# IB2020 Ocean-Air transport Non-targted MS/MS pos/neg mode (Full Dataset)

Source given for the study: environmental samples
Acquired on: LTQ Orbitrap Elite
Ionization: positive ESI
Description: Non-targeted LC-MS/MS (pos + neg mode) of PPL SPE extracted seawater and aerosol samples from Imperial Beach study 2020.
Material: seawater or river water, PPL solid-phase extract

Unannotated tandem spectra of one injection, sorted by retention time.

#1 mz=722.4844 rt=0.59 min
80.9471 : 331
82.9446 : 86
96.9211 : 77
138.9059 : 102
196.8640 : 327
198.8613 : 272
254.8223 : 808
256.8192 : 999
258.8178 : 148
268.8696 : 64
306.8531 : 72
312.7829 : 71
314.7787 : 219
316.7728 : 65
338.9734 : 60
370.7403 : 75
372.7364 : 115
374.7613 : 65

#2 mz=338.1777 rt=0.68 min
292.0803 : 465
293.1107 : 438
294.0944 : 394
320.0779 : 519
320.1154 : 999

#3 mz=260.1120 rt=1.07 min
122.0591 : 12
124.0748 : 12
136.0743 : 16
152.0698 : 77
154.0852 : 44
160.0958 : 67
180.0646 : 33
182.0802 : 65
184.0943 : 11
186.0753 : 36
196.0955 : 13
200.0905 : 50
210.0748 : 31
212.0903 : 36
214.1063 : 258
224.0898 : 59
242.0996 : 45
260.1096 : 999

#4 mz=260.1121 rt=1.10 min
150.0540 : 55
152.0695 : 304
154.0847 : 125
160.0960 : 236
161.0918 : 51
180.0646 : 94
182.0807 : 255
184.0963 : 54
186.0751 : 118
186.1318 : 47
200.0914 : 182
210.0750 : 136
212.0909 : 171
214.1061 : 999
224.0906 : 232
228.1234 : 63
232.0952 : 65
242.1000 : 214

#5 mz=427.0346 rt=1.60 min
212.0540 : 29
213.0854 : 28
237.0850 : 23
239.0998 : 23
241.1159 : 31
243.0972 : 18
244.0798 : 39
251.1020 : 20
253.1163 : 28
257.0752 : 23
269.1113 : 683
271.1269 : 271
283.1271 : 27
285.1047 : 50
299.1216 : 105
300.1295 : 58
409.1175 : 20
427.0330 : 999

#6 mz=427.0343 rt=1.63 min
203.0785 : 14
212.0542 : 27
213.0853 : 21
216.0849 : 19
239.1020 : 19
241.1166 : 31
244.0803 : 36
253.1158 : 22
257.0754 : 24
269.1113 : 739
271.1269 : 283
283.1266 : 26
285.1059 : 57
299.1218 : 116
300.1297 : 53
332.1209 : 14
412.0108 : 15
427.0331 : 999

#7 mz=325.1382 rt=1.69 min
209.1169 : 25
217.0865 : 19
237.0884 : 19
237.1098 : 83
261.0871 : 18
261.1248 : 25
262.1078 : 26
265.1198 : 18
279.1016 : 36
279.1336 : 45
280.1143 : 40
289.0820 : 25
289.1180 : 57
293.1136 : 25
307.0927 : 81
307.1290 : 235
308.1106 : 45
325.1397 : 999

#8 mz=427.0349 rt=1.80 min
203.0781 : 20
212.0539 : 23
213.0860 : 31
216.0857 : 16
239.1019 : 21
241.1169 : 34
243.0954 : 17
244.0802 : 43
253.1171 : 28
257.0746 : 23
269.1118 : 710
271.1274 : 278
283.1270 : 26
285.1069 : 54
299.1223 : 108
300.1298 : 58
412.0106 : 18
427.0337 : 999

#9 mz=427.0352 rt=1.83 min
203.0782 : 20
209.0913 : 13
212.0537 : 22
213.0856 : 29
237.0862 : 18
239.1010 : 22
241.1174 : 33
244.0797 : 38
253.1170 : 27
257.0753 : 23
269.1118 : 736
271.1273 : 282
283.1277 : 35
285.1067 : 55
299.1221 : 117
300.1302 : 53
412.0101 : 17
427.0338 : 999

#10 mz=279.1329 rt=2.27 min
103.0389 : 7
120.0801 : 19
163.0856 : 149
177.1013 : 13
217.1317 : 7
219.1145 : 9
222.1113 : 13
233.0787 : 7
233.1268 : 10
234.1105 : 7
235.1427 : 13
247.1063 : 135
251.1019 : 7
261.0870 : 31
261.1221 : 115
261.1582 : 14
262.1051 : 12
279.1299 : 999

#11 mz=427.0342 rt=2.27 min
203.0781 : 19
212.0541 : 31
213.0858 : 26
237.0861 : 18
239.1017 : 22
241.1173 : 31
244.0798 : 47
251.1008 : 16
253.1173 : 25
257.0755 : 31
269.1117 : 731
271.1272 : 301
283.1271 : 34
285.1065 : 61
299.1219 : 134
300.1297 : 59
409.1147 : 19
427.0337 : 999

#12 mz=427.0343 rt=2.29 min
203.0785 : 21
212.0541 : 31
213.0860 : 21
216.0852 : 15
237.0862 : 17
239.1010 : 17
241.1172 : 29
244.0798 : 44
253.1174 : 23
257.0750 : 31
269.1115 : 694
271.1271 : 278
283.1276 : 27
285.1064 : 51
299.1217 : 133
300.1297 : 54
412.0096 : 16
427.0334 : 999

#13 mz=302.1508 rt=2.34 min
302.1495 : 999
302.1757 : 222
302.2117 : 109

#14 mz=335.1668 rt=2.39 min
203.0351 : 61
246.1097 : 61
261.1265 : 86
271.0961 : 58
272.0897 : 57
273.1234 : 85
275.1035 : 103
287.0334 : 56
289.1147 : 311
290.0996 : 77
291.1306 : 106
299.0990 : 163
303.1321 : 397
307.1275 : 108
317.1136 : 999
317.1476 : 351
318.0935 : 77
318.1323 : 58

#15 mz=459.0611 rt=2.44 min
72.0564 : 129
128.0335 : 15
198.9605 : 999
201.0860 : 378
213.0859 : 42
229.0808 : 62
231.0965 : 87
246.0833 : 15
259.0909 : 16
260.0991 : 451
261.1068 : 976
262.1100 : 19
269.1116 : 37
275.1225 : 42
331.1484 : 102
387.0033 : 42
427.0341 : 77
459.0584 : 59

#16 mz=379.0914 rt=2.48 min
72.0564 : 337
150.0779 : 45
163.0856 : 74
165.1014 : 246
183.1119 : 42
198.9605 : 999
199.9638 : 29
209.0910 : 412
210.0949 : 28
227.1019 : 64
250.1041 : 226
280.1144 : 89
289.1379 : 37
333.1278 : 280
334.1303 : 36
335.1582 : 40
361.0986 : 44
361.1372 : 111

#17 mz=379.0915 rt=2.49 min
72.0564 : 367
150.0782 : 45
163.0859 : 59
165.1014 : 269
183.1124 : 38
198.9605 : 999
209.0910 : 411
210.0942 : 31
227.1019 : 64
243.1016 : 32
250.1041 : 237
280.1143 : 93
289.1380 : 39
333.1277 : 269
334.1292 : 44
347.1194 : 31
361.0985 : 49
361.1378 : 102

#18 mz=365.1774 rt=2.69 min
347.1289 : 13
347.1660 : 439
348.1134 : 6
348.1708 : 50
365.1760 : 999

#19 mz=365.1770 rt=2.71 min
347.1660 : 445
348.1049 : 5
348.1706 : 55
365.1761 : 999

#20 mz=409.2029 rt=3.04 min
391.1920 : 260
392.1300 : 7
392.1968 : 40
409.2021 : 999

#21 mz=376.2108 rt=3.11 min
286.1433 : 7
302.1395 : 7
312.1236 : 8
314.1397 : 6
316.1193 : 10
330.0983 : 9
330.1335 : 25
331.1275 : 12
332.1873 : 8
334.1313 : 7
340.1192 : 8
348.1506 : 12
358.0905 : 13
358.1299 : 52
358.1673 : 29
359.1231 : 12
359.1571 : 11
376.2086 : 999

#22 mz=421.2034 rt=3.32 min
363.1609 : 72
364.1646 : 10
375.1542 : 5
403.1421 : 13
404.1288 : 9
421.2067 : 999

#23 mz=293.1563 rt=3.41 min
85.0834 : 10
105.0328 : 39
127.1303 : 15
153.1095 : 20
171.1199 : 905
172.1232 : 65
275.1459 : 53
293.1559 : 999

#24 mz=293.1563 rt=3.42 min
105.0328 : 37
127.1303 : 16
153.1095 : 19
171.1200 : 894
172.1233 : 63
275.1458 : 53
293.1561 : 999

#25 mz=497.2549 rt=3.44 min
479.2432 : 125
480.2469 : 22
497.2537 : 999

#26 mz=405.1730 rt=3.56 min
281.1171 : 215
295.1337 : 189
299.1298 : 211
305.1555 : 198
313.1444 : 261
323.1260 : 251
331.1195 : 246
341.1405 : 438
343.1574 : 194
345.1376 : 313
359.1158 : 298
359.1560 : 657
361.1284 : 176
361.1723 : 230
369.1333 : 268
387.1127 : 315
387.1520 : 999
387.1899 : 541

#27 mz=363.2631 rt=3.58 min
318.1335 : 7
345.1413 : 11
346.1287 : 14
346.1647 : 7
363.2622 : 999

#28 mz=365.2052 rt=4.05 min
215.1047 : 9
241.1212 : 9
245.1149 : 9
259.1306 : 12
273.1089 : 13
273.1468 : 11
283.1306 : 12
287.1250 : 11
301.1060 : 14
301.1413 : 26
305.1383 : 15
319.1171 : 14
319.1544 : 20
329.1371 : 23
333.1412 : 9
347.1100 : 27
347.1517 : 41
365.2051 : 999

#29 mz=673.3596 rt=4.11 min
65.9902 : 7
132.9433 : 7
149.8995 : 7
151.0735 : 8
186.1334 : 8
207.1616 : 7
281.0413 : 7
620.7049 : 7
655.3475 : 107
656.3480 : 27
673.3584 : 999

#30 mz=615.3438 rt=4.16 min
614.3407 : 437
614.4258 : 14
614.4641 : 13
615.3430 : 999
615.4301 : 31
615.4674 : 29
